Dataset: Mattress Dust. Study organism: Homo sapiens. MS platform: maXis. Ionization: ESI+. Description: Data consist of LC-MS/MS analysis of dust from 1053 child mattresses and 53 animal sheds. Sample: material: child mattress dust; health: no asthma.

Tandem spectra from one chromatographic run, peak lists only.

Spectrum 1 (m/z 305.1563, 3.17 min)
[305.156,100]
[275.047,12]
[194.081,5]
[303.024,5]
[193.078,4]
[226.074,4]

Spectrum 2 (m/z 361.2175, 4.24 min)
[361.218,100]
[359.199,9]
[233.066,7]

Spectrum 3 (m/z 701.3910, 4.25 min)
[701.393,100]

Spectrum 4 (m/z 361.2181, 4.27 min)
[361.217,100]
[245.072,4]
[359.195,3]

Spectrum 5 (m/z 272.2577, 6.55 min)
[272.257,100]
[104.072,14]

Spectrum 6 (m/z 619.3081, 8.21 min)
[619.308,100]
[499.357,11]
[617.358,4]

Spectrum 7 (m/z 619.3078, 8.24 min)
[619.308,100]
[499.356,8]
[500.361,6]
[539.349,3]

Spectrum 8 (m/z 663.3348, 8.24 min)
[663.336,100]
[543.390,3]

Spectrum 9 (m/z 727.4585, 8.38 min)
[727.461,100]
[723.977,5]

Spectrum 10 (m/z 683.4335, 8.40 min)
[683.433,100]

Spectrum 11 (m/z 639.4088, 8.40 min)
[639.405,100]

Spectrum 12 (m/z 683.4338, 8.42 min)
[683.433,100]
[292.229,2]

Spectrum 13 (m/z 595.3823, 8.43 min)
[595.382,100]
[509.262,3]

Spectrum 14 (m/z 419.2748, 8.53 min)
[419.274,100]
[297.274,12]
[298.280,7]
[293.134,6]
[333.167,5]
[417.375,3]

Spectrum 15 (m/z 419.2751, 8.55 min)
[419.274,100]
[297.277,11]
[293.133,5]
[298.279,4]
[233.070,2]
[142.059,2]
[333.166,2]
[155.069,2]
[334.171,2]

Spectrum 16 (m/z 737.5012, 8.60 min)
[737.500,100]

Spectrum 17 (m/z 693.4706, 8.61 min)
[693.475,100]

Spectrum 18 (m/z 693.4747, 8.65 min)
[693.475,100]

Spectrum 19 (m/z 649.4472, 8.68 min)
[649.447,100]
[649.933,2]

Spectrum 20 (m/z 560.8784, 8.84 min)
[333.182,100]
[188.103,71]
[144.078,65]

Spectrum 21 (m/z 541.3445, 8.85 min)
[541.344,100]
[144.074,10]
[333.183,8]
[340.321,8]
[221.135,7]
[166.087,6]
[283.262,5]
[377.213,5]
[331.171,5]

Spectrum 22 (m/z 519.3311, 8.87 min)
[519.330,100]
[517.367,32]
[133.088,13]
[166.092,8]
[333.187,8]
[177.111,7]
[516.315,6]
[433.148,6]
[144.076,5]

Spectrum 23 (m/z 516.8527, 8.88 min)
[144.077,100]
[133.087,95]
[333.189,79]
[289.161,70]
[177.110,65]
[210.124,57]
[221.134,47]

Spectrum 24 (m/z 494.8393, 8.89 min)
[177.113,100]
[144.075,60]
[133.086,51]
[333.185,40]

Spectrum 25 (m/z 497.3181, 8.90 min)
[497.317,100]
[144.079,7]
[377.213,7]
[177.112,7]
[133.086,6]
[494.807,6]
[333.187,5]
[166.087,5]
[221.133,4]
[427.206,4]

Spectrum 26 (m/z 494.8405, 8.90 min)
[133.085,100]
[333.189,99]
[177.111,93]
[144.076,73]
[377.208,71]
[155.097,55]
[427.209,47]

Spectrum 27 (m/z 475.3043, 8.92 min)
[475.304,100]
[473.342,27]
[333.190,7]
[421.239,7]
[144.079,6]
[177.109,5]
[377.213,5]
[133.086,5]
[472.290,5]
[378.218,5]
[357.211,5]
[221.138,5]
[289.161,5]

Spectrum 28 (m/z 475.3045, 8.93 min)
[475.304,100]
[473.342,20]
[144.078,8]
[333.184,6]
[133.086,6]
[282.282,5]
[177.114,5]
[473.291,4]
[377.211,4]

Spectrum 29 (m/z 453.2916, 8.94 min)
[453.290,100]
[144.076,9]
[437.230,9]

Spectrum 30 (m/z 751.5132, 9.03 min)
[751.514,100]
[133.089,2]

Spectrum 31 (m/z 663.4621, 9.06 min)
[663.463,100]

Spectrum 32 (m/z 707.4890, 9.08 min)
[707.489,100]

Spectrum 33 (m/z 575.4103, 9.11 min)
[575.411,100]
[575.881,2]

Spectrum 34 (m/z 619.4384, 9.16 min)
[619.437,100]
[177.115,1]

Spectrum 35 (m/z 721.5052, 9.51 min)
[721.505,100]

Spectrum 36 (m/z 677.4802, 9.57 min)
[677.479,100]

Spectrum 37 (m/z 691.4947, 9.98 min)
[691.495,100]
[166.088,3]

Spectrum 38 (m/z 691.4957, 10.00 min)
[691.495,100]
[691.588,2]

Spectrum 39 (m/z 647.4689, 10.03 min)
[647.468,100]

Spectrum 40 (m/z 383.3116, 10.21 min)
[383.310,100]
[368.392,11]
[338.377,5]

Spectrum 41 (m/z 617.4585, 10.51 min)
[617.458,100]

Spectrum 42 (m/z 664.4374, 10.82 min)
[664.439,100]
[133.089,10]
[144.080,10]
[166.091,8]
[177.111,7]
[377.214,6]

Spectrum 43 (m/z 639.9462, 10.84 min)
[133.086,100]
[144.077,77]
[177.111,72]
[188.101,69]
[377.217,39]
[210.119,38]
[333.193,37]
[465.279,36]
[166.090,35]

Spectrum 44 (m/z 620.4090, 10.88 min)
[620.408,100]
[177.113,9]
[166.089,8]
[188.103,7]
[375.212,5]
[144.075,5]
[618.449,4]
[210.114,4]
[133.083,4]

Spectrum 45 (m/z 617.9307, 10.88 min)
[615.438,100]
[177.112,87]
[144.079,84]
[133.087,48]
[124.077,37]
[221.140,34]
[166.087,32]

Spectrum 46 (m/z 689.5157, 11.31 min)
[689.516,100]

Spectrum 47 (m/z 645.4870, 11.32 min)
[645.489,100]

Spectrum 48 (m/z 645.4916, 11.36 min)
[645.491,100]
